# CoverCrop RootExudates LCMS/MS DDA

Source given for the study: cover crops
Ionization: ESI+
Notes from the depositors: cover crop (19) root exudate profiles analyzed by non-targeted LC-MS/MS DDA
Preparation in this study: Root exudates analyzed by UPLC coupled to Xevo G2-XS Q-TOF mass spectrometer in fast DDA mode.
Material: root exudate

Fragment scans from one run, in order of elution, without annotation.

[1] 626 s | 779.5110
779.510; 100 / 758.424; 11 / 738.988; 8 / 753.326; 4 / 762.488; 4 / 734.341; 4 / 398.169; 3 / 637.219; 3 / 688.449; 3 / 492.578; 3
209.117; 2 / 472.921; 2 / 611.440; 2 / 614.045; 2

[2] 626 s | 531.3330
531.340; 100 / 463.855; 10 / 473.392; 9 / 473.375; 8 / 487.026; 8 / 395.211; 7 / 404.885; 7 / 473.330; 7 / 505.320; 7 / 409.128; 6
470.338; 6 / 499.207; 6 / 219.178; 6 / 255.106; 6

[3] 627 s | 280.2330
95.087; 100 / 109.102; 58 / 69.070; 56 / 81.068; 54 / 93.071; 44 / 202.053; 43 / 119.086; 42 / 105.072; 40 / 175.149; 37 / 81.075; 30
147.115; 29 / 107.088; 28 / 67.056; 28 / 91.052; 27

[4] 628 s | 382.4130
164.091; 100 / 254.867; 64 / 328.112; 57 / 342.175; 57 / 125.022; 56 / 263.174; 49 / 254.876; 44 / 172.122; 43 / 301.078; 40 / 100.957; 39
214.244; 39 / 141.969; 36 / 213.065; 36 / 214.253; 36

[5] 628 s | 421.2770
374.304; 100 / 281.188; 21 / 264.190; 16 / 263.163; 12 / 375.309; 9 / 282.198; 7 / 179.113; 6 / 264.180; 5 / 311.215; 5 / 382.223; 5
263.178; 4 / 339.208; 4 / 197.019; 4 / 281.174; 4

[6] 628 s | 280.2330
95.086; 100 / 81.071; 74 / 109.101; 64 / 202.052; 52 / 91.054; 42 / 121.104; 31 / 107.085; 31 / 93.075; 29 / 69.070; 28 / 83.088; 27
93.067; 27 / 133.103; 27 / 123.119; 22 / 147.117; 20

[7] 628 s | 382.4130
237.117; 100 / 181.058; 82 / 281.139; 77 / 309.138; 70 / 165.053; 64 / 264.128; 64 / 103.011; 59 / 136.926; 57 / 215.051; 55 / 221.153; 55
254.875; 55 / 275.174; 55 / 239.132; 52 / 182.037; 48

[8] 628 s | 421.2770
374.307; 100 / 281.191; 85 / 375.303; 45 / 374.290; 22 / 335.308; 16 / 292.200; 13 / 123.116; 11 / 204.896; 11 / 143.005; 11 / 265.188; 10
263.174; 10 / 157.009; 8 / 335.201; 8 / 133.102; 8

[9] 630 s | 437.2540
437.251; 100 / 285.224; 43 / 271.162; 41 / 192.053; 40 / 172.983; 37 / 173.839; 37 / 397.173; 36 / 141.977; 34 / 374.306; 34 / 296.954; 33
137.092; 31 / 294.217; 30 / 396.194; 30 / 156.178; 29

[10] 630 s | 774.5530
101.061; 100 / 313.268; 12 / 275.191; 10 / 642.877; 10 / 421.303; 8 / 647.177; 8 / 488.350; 8 / 217.163; 8 / 217.147; 7 / 140.938; 6
159.095; 6 / 425.309; 6 / 559.195; 6 / 740.326; 6

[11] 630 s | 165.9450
84.960; 100 / 124.084; 18 / 149.111; 15 / 109.088; 14 / 77.042; 13 / 81.055; 9 / 124.053; 9 / 81.037; 8 / 149.091; 8 / 125.091; 7
148.109; 6 / 123.082; 6

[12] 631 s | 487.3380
238.125; 100 / 242.124; 91 / 365.165; 63 / 255.309; 61 / 239.181; 58 / 447.090; 56 / 345.335; 54 / 329.149; 49 / 150.919; 46 / 217.082; 44
322.317; 44 / 371.252; 44 / 193.157; 40 / 365.136; 40

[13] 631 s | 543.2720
241.793; 100 / 463.254; 91 / 205.012; 83 / 464.265; 70 / 199.070; 67 / 364.076; 66 / 452.745; 64 / 441.245; 55 / 112.118; 53 / 301.132; 50
455.229; 47 / 185.131; 45 / 476.841; 45 / 426.358; 42

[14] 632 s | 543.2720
463.255; 100 / 463.278; 92 / 465.266; 85 / 357.192; 63 / 262.141; 59 / 110.039; 57 / 416.262; 50 / 507.336; 47 / 379.168; 35 / 464.272; 35
507.308; 35 / 173.852; 34 / 484.170; 34 / 319.229; 32

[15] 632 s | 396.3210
278.247; 100 / 279.247; 44 / 100.116; 37 / 250.250; 21 / 194.192; 21 / 138.131; 20 / 166.169; 17 / 81.076; 16 / 252.159; 15 / 180.168; 12
98.097; 11 / 95.086; 11 / 166.153; 9 / 138.124; 8

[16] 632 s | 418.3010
91.050; 100 / 164.086; 71 / 215.836; 57 / 98.108; 52 / 113.055; 49 / 378.314; 47 / 293.119; 46 / 337.064; 41 / 338.047; 41 / 378.325; 41
106.983; 40 / 246.193; 40 / 376.322; 40 / 283.134; 38

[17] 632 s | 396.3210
278.246; 100 / 278.256; 34 / 279.255; 24 / 166.157; 22 / 251.241; 20 / 250.252; 13 / 133.094; 12 / 179.167; 11 / 82.951; 9 / 109.099; 9
355.204; 9 / 124.112; 9 / 100.111; 8 / 180.168; 8

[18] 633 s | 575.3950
486.141; 100 / 297.242; 87 / 290.131; 63 / 405.299; 63 / 336.080; 59 / 312.082; 44 / 437.907; 44 / 452.783; 44 / 557.390; 43 / 393.455; 40
287.145; 38 / 389.683; 38 / 398.250; 38 / 434.186; 38

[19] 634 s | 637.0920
311.186; 100 / 541.175; 92 / 301.072; 75 / 533.344; 72 / 363.252; 69 / 482.215; 64 / 403.473; 61 / 117.068; 58 / 444.161; 58 / 294.888; 56
371.114; 56 / 518.210; 56 / 594.222; 56 / 249.167; 53

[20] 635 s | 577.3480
279.021; 100 / 513.775; 97 / 455.926; 89 / 293.855; 87 / 319.006; 87 / 411.119; 87 / 526.259; 76 / 561.351; 71 / 317.220; 63 / 321.240; 63
348.986; 63 / 472.978; 63 / 511.178; 63 / 428.099; 61

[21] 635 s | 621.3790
621.388; 100 / 403.188; 37 / 308.275; 30 / 155.078; 24 / 423.326; 19 / 184.081; 16 / 344.000; 16 / 550.337; 15 / 498.041; 15 / 513.448; 15
112.048; 13 / 243.030; 13 / 319.193; 13 / 375.294; 13

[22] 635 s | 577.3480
577.355; 100 / 538.333; 55 / 388.966; 34 / 451.826; 31 / 447.294; 30 / 248.168; 27 / 384.932; 27 / 404.849; 26 / 521.222; 25 / 285.096; 22
567.375; 22 / 571.159; 22 / 311.261; 21 / 265.972; 18

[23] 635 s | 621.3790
621.381; 100 / 303.027; 25 / 449.223; 24 / 526.456; 13 / 344.229; 13 / 390.306; 12 / 314.900; 12 / 332.798; 11 / 371.165; 11 / 610.627; 11
265.251; 11 / 353.022; 11 / 456.343; 11 / 471.067; 11

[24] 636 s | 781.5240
781.529; 100 / 448.225; 3 / 191.048; 2 / 578.377; 2 / 341.259; 2 / 711.382; 2 / 441.261; 2 / 666.445; 2 / 570.937; 2 / 665.357; 2
539.330; 1 / 520.347; 1 / 664.681; 1 / 672.927; 1

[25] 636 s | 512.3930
89.061; 100 / 262.165; 88 / 430.264; 69 / 213.217; 55 / 348.174; 51 / 415.021; 49 / 281.218; 48 / 288.174; 47 / 445.344; 45 / 490.247; 42
413.249; 40 / 467.321; 40 / 399.376; 36 / 453.772; 36

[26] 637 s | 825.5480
825.557; 100 / 743.982; 11 / 676.756; 9 / 709.427; 8 / 652.336; 7 / 765.036; 7 / 593.599; 6 / 210.088; 6 / 692.988; 6 / 129.059; 5
817.086; 5 / 688.884; 5 / 775.369; 5 / 766.499; 5

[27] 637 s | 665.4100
665.413; 100 / 242.880; 9 / 648.846; 9 / 625.003; 6 / 543.288; 6 / 575.409; 6 / 423.299; 5 / 542.947; 5 / 87.064; 5 / 361.203; 5
584.050; 5 / 140.065; 4 / 608.124; 4 / 626.369; 4

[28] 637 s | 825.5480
825.557; 100 / 811.246; 9 / 417.251; 9 / 483.304; 8 / 727.361; 6 / 736.675; 6 / 613.356; 6 / 533.342; 5 / 547.290; 5 / 744.119; 5
781.980; 5 / 808.573; 5 / 817.940; 5 / 118.091; 4

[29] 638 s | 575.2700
431.257; 100 / 305.225; 97 / 530.354; 97 / 361.187; 91 / 144.075; 74 / 89.058; 71 / 349.265; 71 / 389.176; 68 / 443.319; 68 / 223.183; 65
299.151; 62 / 348.821; 62 / 489.907; 62 / 234.085; 59

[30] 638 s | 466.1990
384.249; 100 / 114.058; 55 / 224.945; 54 / 224.956; 45 / 340.273; 35 / 425.212; 33 / 224.938; 33 / 385.177; 31 / 385.196; 29 / 349.215; 25
296.928; 25 / 431.303; 23 / 426.271; 22 / 184.115; 21

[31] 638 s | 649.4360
649.430; 100 / 395.115; 27 / 349.175; 18 / 349.258; 17 / 184.081; 16 / 389.077; 16 / 325.208; 14 / 483.281; 14 / 198.107; 13 / 593.240; 13
599.370; 13 / 626.699; 13 / 568.149; 13 / 183.137; 12

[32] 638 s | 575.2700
492.963; 100 / 451.271; 85 / 297.230; 83 / 140.062; 73 / 488.192; 73 / 503.374; 68 / 291.212; 65 / 493.128; 65 / 138.993; 63 / 360.229; 63
428.750; 60 / 133.087; 53 / 175.129; 53 / 412.839; 53

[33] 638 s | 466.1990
385.181; 100 / 224.944; 64 / 425.226; 63 / 384.248; 59 / 313.105; 53 / 385.246; 46 / 385.870; 43 / 397.992; 38 / 385.258; 37 / 380.746; 35
160.981; 34 / 125.948; 33 / 384.262; 32 / 426.320; 28

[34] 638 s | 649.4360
563.764; 100 / 604.310; 98 / 58.043; 80 / 252.130; 80 / 298.183; 80 / 350.849; 71 / 608.127; 71 / 405.224; 63 / 613.393; 61 / 263.240; 59
293.865; 59 / 545.293; 59 / 359.229; 56 / 276.124; 54

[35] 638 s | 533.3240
492.277; 100 / 492.134; 89 / 501.155; 89 / 451.791; 76 / 475.281; 73 / 491.288; 69 / 320.925; 67 / 516.401; 64 / 141.127; 62 / 395.254; 51
80.946; 49 / 320.240; 49 / 464.181; 49 / 248.037; 44

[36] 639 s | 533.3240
350.701; 100 / 263.147; 72 / 381.129; 72 / 102.090; 70 / 321.209; 68 / 134.086; 65 / 252.156; 57 / 210.116; 53 / 304.162; 50 / 312.303; 50
314.988; 50 / 365.193; 50 / 410.238; 50 / 310.186; 47

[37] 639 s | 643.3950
640.328; 100 / 626.449; 89 / 479.335; 84 / 117.092; 56 / 362.785; 55 / 517.324; 49 / 490.215; 45 / 512.338; 45 / 315.286; 44 / 602.792; 44
319.224; 38 / 385.179; 36 / 401.764; 36 / 523.160; 36

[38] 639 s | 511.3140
267.188; 100 / 195.125; 76 / 470.229; 70 / 130.971; 67 / 151.149; 67 / 262.836; 67 / 186.989; 65 / 287.867; 65 / 493.301; 63 / 233.067; 61
108.084; 59 / 133.087; 57 / 470.989; 57 / 196.129; 54

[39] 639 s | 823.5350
823.538; 100 / 630.160; 9 / 783.384; 9 / 682.878; 9 / 313.285; 6 / 401.131; 6 / 570.277; 5 / 736.527; 5 / 558.906; 5 / 568.160; 5
778.143; 5 / 779.278; 5 / 312.264; 5 / 495.039; 5

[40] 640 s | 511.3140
511.312; 100 / 453.224; 72 / 89.061; 67 / 133.088; 63 / 101.081; 48 / 99.985; 45 / 137.137; 45 / 430.895; 45 / 413.280; 43 / 474.346; 43
177.111; 35 / 300.926; 35 / 433.063; 35 / 289.047; 33

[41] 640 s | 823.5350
823.535; 100 / 787.411; 14 / 738.917; 12 / 784.644; 12 / 806.349; 12 / 349.174; 10 / 742.993; 8 / 757.061; 8 / 773.034; 8 / 731.450; 7
358.877; 7 / 512.685; 6 / 658.326; 6 / 488.326; 6

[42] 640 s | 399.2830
173.133; 100 / 137.139; 76 / 184.044; 67 / 83.056; 65 / 376.140; 65 / 232.082; 61 / 139.008; 59 / 127.036; 54 / 359.155; 53 / 315.274; 48
149.131; 46 / 359.193; 46 / 131.089; 43 / 150.103; 43

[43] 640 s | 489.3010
449.246; 100 / 404.224; 74 / 393.201; 63 / 408.281; 63 / 448.219; 63 / 139.098; 56 / 331.093; 56 / 450.146; 56 / 343.119; 53 / 246.228; 51
276.235; 51 / 143.107; 49 / 148.070; 47 / 238.112; 47

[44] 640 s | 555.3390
488.210; 100 / 300.248; 55 / 455.284; 55 / 539.426; 48 / 246.935; 37 / 472.970; 37 / 221.135; 36 / 139.073; 34 / 511.180; 33 / 138.064; 31
255.097; 31 / 361.161; 31 / 458.028; 31 / 537.355; 31

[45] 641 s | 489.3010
148.934; 100 / 407.172; 48 / 263.101; 46 / 359.235; 42 / 391.212; 40 / 238.856; 39 / 256.143; 39 / 401.239; 38 / 318.273; 32 / 347.186; 31
144.059; 29 / 407.943; 29 / 163.105; 24 / 448.188; 24

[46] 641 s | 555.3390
527.815; 100 / 510.295; 65 / 454.189; 64 / 148.953; 62 / 357.156; 58 / 210.158; 56 / 422.213; 55 / 211.014; 53 / 267.094; 53 / 538.256; 49
303.117; 44 / 343.100; 44 / 519.323; 44 / 302.114; 38

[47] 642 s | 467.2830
385.182; 100 / 133.088; 41 / 427.177; 35 / 89.060; 32 / 373.185; 29 / 133.096; 27 / 91.077; 26 / 253.955; 23 / 139.075; 22 / 330.942; 21
155.058; 20 / 386.185; 20 / 429.111; 20 / 427.277; 17

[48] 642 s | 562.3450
521.279; 100 / 480.390; 56 / 218.926; 51 / 475.272; 42 / 484.972; 40 / 542.336; 35 / 425.164; 32 / 289.264; 31 / 184.076; 28 / 362.922; 28
252.116; 27 / 387.700; 27 / 543.966; 27 / 95.048; 26

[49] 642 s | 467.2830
385.178; 100 / 426.256; 59 / 385.196; 43 / 235.176; 38 / 305.248; 38 / 127.042; 36 / 386.253; 35 / 161.102; 32 / 386.184; 32 / 427.151; 32
186.072; 31 / 229.189; 29 / 251.125; 29 / 345.168; 29

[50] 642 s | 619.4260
237.166; 100 / 334.875; 65 / 537.191; 64 / 371.243; 46 / 393.270; 43 / 575.346; 42 / 579.423; 42 / 571.426; 41 / 532.833; 39 / 144.076; 36
402.986; 36 / 341.275; 35 / 267.179; 30 / 398.971; 30

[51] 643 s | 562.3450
71.092; 100 / 238.151; 74 / 419.057; 63 / 347.195; 60 / 279.151; 56 / 347.151; 56 / 184.082; 54 / 395.148; 54 / 97.100; 49 / 235.132; 49
334.978; 49 / 101.116; 47 / 217.971; 47 / 328.186; 47

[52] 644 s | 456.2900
389.250; 100 / 258.042; 71 / 255.114; 63 / 229.100; 59 / 271.145; 53 / 404.334; 53 / 416.312; 53 / 173.081; 49 / 281.972; 49 / 369.273; 49
134.075; 47 / 376.188; 47 / 156.100; 43 / 292.125; 43

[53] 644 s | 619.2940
321.020; 100 / 561.159; 93 / 512.760; 40 / 457.323; 36 / 578.984; 36 / 490.803; 35 / 511.322; 34 / 231.137; 33 / 603.351; 33 / 601.331; 31
389.828; 28 / 398.997; 28 / 429.270; 26 / 554.299; 26

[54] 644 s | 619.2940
245.114; 100 / 601.452; 78 / 387.187; 76 / 584.384; 53 / 601.351; 53 / 445.284; 49 / 469.567; 49 / 611.682; 49 / 552.034; 47 / 337.902; 45
603.377; 45 / 111.092; 43 / 143.090; 43 / 441.153; 43

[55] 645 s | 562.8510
233.231; 100 / 384.906; 69 / 326.142; 66 / 479.238; 59 / 292.117; 50 / 545.466; 48 / 302.226; 42 / 439.937; 39 / 444.235; 39 / 453.042; 38
381.031; 34 / 151.147; 30 / 290.984; 30 / 163.147; 28

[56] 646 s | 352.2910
95.088; 100 / 81.071; 74 / 317.285; 47 / 109.104; 43 / 121.103; 43 / 67.056; 31 / 83.091; 24 / 84.058; 21 / 109.098; 20 / 123.116; 17
145.101; 17 / 97.102; 17 / 209.187; 17 / 93.072; 16

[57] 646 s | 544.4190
454.003; 100 / 400.903; 65 / 504.291; 63 / 453.329; 30 / 299.749; 29 / 503.320; 28 / 357.207; 25 / 380.165; 25 / 343.229; 22 / 85.103; 21
286.189; 21 / 289.054; 21 / 352.271; 20 / 431.226; 20

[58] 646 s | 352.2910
95.086; 100 / 81.068; 52 / 137.135; 38 / 173.133; 38 / 93.071; 36 / 67.054; 34 / 153.129; 30 / 109.101; 29 / 81.073; 29 / 119.082; 27
107.086; 27 / 69.074; 25 / 311.150; 24 / 188.161; 23

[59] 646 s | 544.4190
542.129; 100 / 431.210; 50 / 503.249; 38 / 345.085; 32 / 287.173; 30 / 399.793; 29 / 177.077; 27 / 429.261; 26 / 500.399; 26 / 184.888; 25
505.302; 25 / 316.780; 25 / 517.693; 25 / 332.156; 23

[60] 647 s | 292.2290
251.053; 100 / 153.071; 68 / 152.065; 66 / 252.058; 41 / 235.058; 35 / 251.044; 34 / 215.044; 30 / 107.046; 25 / 91.874; 25 / 95.051; 24
264.150; 23 / 252.044; 21 / 250.210; 21 / 277.091; 21

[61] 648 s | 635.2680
635.271; 100 / 581.050; 12 / 279.176; 10 / 244.190; 8 / 230.150; 7 / 595.348; 7 / 198.140; 6 / 398.000; 6 / 371.837; 6 / 591.314; 6
573.313; 6 / 257.151; 5 / 342.103; 5 / 197.139; 5

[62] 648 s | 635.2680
496.146; 100 / 555.195; 86 / 618.435; 86 / 600.389; 83 / 524.254; 76 / 618.460; 71 / 493.393; 62 / 618.407; 60 / 423.353; 57 / 385.041; 55
529.899; 52 / 607.350; 52 / 412.421; 50 / 97.098; 48

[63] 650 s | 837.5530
837.565; 100 / 310.177; 8 / 745.803; 7 / 184.078; 6 / 714.953; 6 / 523.313; 5 / 829.477; 5 / 558.962; 4 / 704.176; 4 / 515.390; 4
753.145; 4 / 501.170; 4 / 750.996; 4 / 117.961; 4

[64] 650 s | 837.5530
837.560; 100 / 384.997; 10 / 756.051; 5 / 669.290; 4 / 565.079; 4 / 571.019; 4 / 441.303; 4 / 797.932; 4 / 592.147; 3 / 374.313; 3
509.404; 3 / 822.921; 2 / 655.331; 2 / 687.809; 2

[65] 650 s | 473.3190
473.318; 100 / 99.082; 15 / 140.926; 13 / 351.130; 11 / 266.121; 10 / 305.086; 10 / 311.207; 9 / 455.343; 9 / 204.091; 9 / 341.917; 9
443.303; 9 / 250.946; 8 / 392.196; 8 / 433.195; 8

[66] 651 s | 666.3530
666.356; 100 / 245.031; 11 / 281.065; 10 / 281.053; 10 / 520.733; 7 / 109.109; 6 / 175.111; 6 / 384.988; 6 / 620.852; 6 / 446.280; 6
241.154; 5 / 504.127; 5 / 625.231; 5 / 285.239; 5

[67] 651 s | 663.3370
663.343; 100 / 105.069; 12 / 385.183; 8 / 494.388; 7 / 543.989; 7 / 548.191; 7 / 623.160; 7 / 628.405; 7 / 122.070; 6 / 140.065; 6
416.979; 6 / 167.920; 6 / 562.340; 6 / 159.091; 6

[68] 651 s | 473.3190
473.321; 100 / 374.213; 12 / 315.169; 11 / 192.077; 11 / 391.244; 11 / 450.283; 9 / 323.802; 7 / 259.092; 7 / 169.032; 6 / 309.191; 6
337.834; 6 / 171.103; 6 / 214.837; 6 / 286.851; 6

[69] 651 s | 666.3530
410.196; 100 / 496.295; 64 / 450.022; 56 / 605.198; 44 / 511.126; 43 / 457.106; 37 / 287.172; 36 / 566.141; 35 / 637.358; 33 / 383.858; 32
385.172; 28 / 526.312; 27 / 361.064; 25 / 409.014; 25

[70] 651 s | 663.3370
663.338; 100 / 201.123; 5 / 325.798; 5 / 343.219; 5 / 131.108; 4 / 581.980; 4 / 265.167; 3 / 300.192; 3 / 461.133; 3 / 259.176; 3
571.161; 3 / 310.894; 3 / 329.191; 3 / 401.145; 3

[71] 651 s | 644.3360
622.402; 100 / 97.109; 49 / 443.144; 44 / 146.102; 42 / 317.149; 39 / 571.160; 36 / 266.183; 35 / 605.251; 34 / 379.261; 30 / 358.250; 24
445.127; 22 / 549.063; 21 / 231.098; 20 / 331.160; 20

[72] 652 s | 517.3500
481.301; 100 / 184.081; 81 / 350.385; 79 / 501.252; 75 / 373.955; 71 / 435.402; 65 / 393.155; 58 / 441.298; 52 / 345.688; 50 / 419.321; 50
436.170; 46 / 444.385; 44 / 458.264; 44 / 476.299; 44

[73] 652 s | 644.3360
550.281; 100 / 371.224; 70 / 556.811; 53 / 572.504; 44 / 152.081; 42 / 221.130; 37 / 269.181; 37 / 443.312; 37 / 438.305; 34 / 434.925; 33
443.129; 33 / 385.176; 31 / 406.203; 31 / 406.234; 31

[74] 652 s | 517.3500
244.995; 100 / 381.819; 92 / 436.162; 76 / 234.133; 47 / 459.325; 42 / 300.245; 39 / 324.142; 38 / 429.308; 37 / 436.070; 34 / 189.161; 33
240.947; 32 / 325.327; 32 / 334.675; 32 / 429.335; 32

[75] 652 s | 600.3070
401.077; 100 / 455.751; 79 / 219.154; 69 / 542.873; 67 / 214.118; 62 / 233.182; 62 / 519.247; 62 / 152.111; 59 / 497.707; 59 / 598.393; 56
353.216; 54 / 423.188; 54 / 431.361; 54 / 503.337; 54

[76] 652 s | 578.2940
413.180; 100 / 380.158; 87 / 507.825; 80 / 420.180; 61 / 211.112; 59 / 385.168; 59 / 428.219; 54 / 489.348; 50 / 377.204; 43 / 557.725; 43
294.189; 41 / 377.153; 41 / 444.246; 41 / 111.038; 39

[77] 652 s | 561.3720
520.291; 100 / 359.029; 83 / 425.090; 83 / 439.807; 80 / 251.175; 73 / 259.092; 73 / 517.191; 73 / 312.186; 70 / 439.169; 63 / 300.993; 60
315.138; 60 / 453.157; 58 / 238.106; 55 / 337.068; 55

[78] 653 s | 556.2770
412.282; 100 / 385.171; 86 / 274.199; 80 / 89.063; 78 / 142.049; 76 / 385.187; 76 / 89.057; 74 / 391.191; 64 / 455.035; 56 / 475.251; 56
514.929; 54 / 206.163; 52 / 496.249; 52 / 255.234; 50

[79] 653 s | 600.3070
443.135; 100 / 343.230; 86 / 385.177; 84 / 140.070; 75 / 89.063; 65 / 166.096; 65 / 385.193; 57 / 386.227; 57 / 387.188; 57 / 327.212; 53
437.883; 53 / 89.056; 51 / 243.123; 49 / 273.221; 49

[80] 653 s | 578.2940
465.164; 100 / 128.044; 86 / 365.304; 71 / 469.150; 68 / 302.810; 66 / 331.178; 66 / 407.777; 59 / 145.125; 58 / 201.116; 56 / 278.227; 51
496.212; 51 / 497.943; 51 / 501.304; 49 / 567.309; 49

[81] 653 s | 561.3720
438.163; 100 / 397.130; 73 / 334.097; 52 / 418.217; 42 / 222.089; 39 / 265.175; 35 / 468.207; 35 / 268.969; 34 / 308.095; 34 / 429.135; 34
330.168; 32 / 350.188; 30 / 458.282; 30 / 201.109; 28

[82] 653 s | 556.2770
385.177; 100 / 510.298; 50 / 327.208; 39 / 542.387; 33 / 324.154; 30 / 73.071; 28 / 244.174; 28 / 295.174; 28 / 171.064; 23 / 279.132; 18
355.084; 17 / 133.100; 16 / 386.178; 14 / 503.769; 13

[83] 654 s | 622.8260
622.835; 100 / 439.660; 28 / 89.066; 13 / 510.239; 10 / 385.171; 9 / 582.379; 9 / 427.153; 8 / 424.315; 7 / 518.872; 7 / 301.075; 6
378.813; 6 / 250.159; 6 / 483.408; 6 / 262.075; 5

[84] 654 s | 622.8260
205.108; 100 / 547.078; 76 / 297.171; 67 / 409.386; 65 / 145.027; 57 / 503.118; 56 / 263.160; 44 / 103.956; 43 / 105.075; 41 / 305.241; 41
338.712; 41 / 510.999; 41 / 283.113; 39 / 285.998; 37

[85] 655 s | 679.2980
679.294; 100 / 648.425; 17 / 649.988; 13 / 73.028; 10 / 597.965; 9 / 459.315; 8 / 386.186; 8 / 430.176; 8 / 638.151; 7 / 658.805; 7
509.216; 7 / 582.888; 7 / 255.016; 6 / 408.822; 6

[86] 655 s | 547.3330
501.076; 100 / 503.319; 81 / 334.980; 79 / 472.235; 65 / 524.826; 54 / 321.216; 52 / 384.791; 52 / 420.172; 52 / 170.996; 50 / 218.018; 50
455.278; 50 / 133.104; 48 / 402.026; 48 / 478.267; 46

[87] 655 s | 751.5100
751.519; 100 / 385.176; 3 / 662.922; 3 / 632.127; 2 / 651.352; 2 / 167.119; 2 / 576.395; 2 / 710.835; 2 / 163.999; 1 / 609.302; 1
184.083; 1 / 515.298; 1 / 208.000; 1 / 659.957; 1

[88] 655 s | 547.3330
468.774; 100 / 89.059; 78 / 444.011; 61 / 244.122; 56 / 222.117; 53 / 162.076; 44 / 318.124; 43 / 463.270; 42 / 267.202; 36 / 502.073; 36
506.225; 35 / 524.355; 31 / 308.176; 29 / 480.325; 29

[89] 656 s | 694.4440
184.074; 100 / 694.454; 93 / 86.099; 23 / 490.787; 19 / 612.968; 17 / 298.886; 14 / 117.959; 13 / 418.724; 13 / 463.089; 13 / 549.564; 13
574.319; 13 / 576.116; 13 / 609.084; 12 / 664.938; 12

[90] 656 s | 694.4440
694.453; 100 / 184.070; 66 / 684.104; 21 / 522.157; 17 / 514.402; 11 / 450.249; 10 / 490.685; 9 / 117.966; 8 / 615.552; 8 / 315.206; 8
654.940; 7 / 412.933; 7 / 482.051; 7 / 652.920; 7

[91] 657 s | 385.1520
368.156; 100 / 173.054; 83 / 127.008; 76 / 164.077; 71 / 156.092; 64 / 251.011; 60 / 278.062; 60 / 328.978; 60 / 149.097; 57 / 171.153; 55
345.185; 55 / 97.062; 52 / 226.230; 52 / 344.011; 52
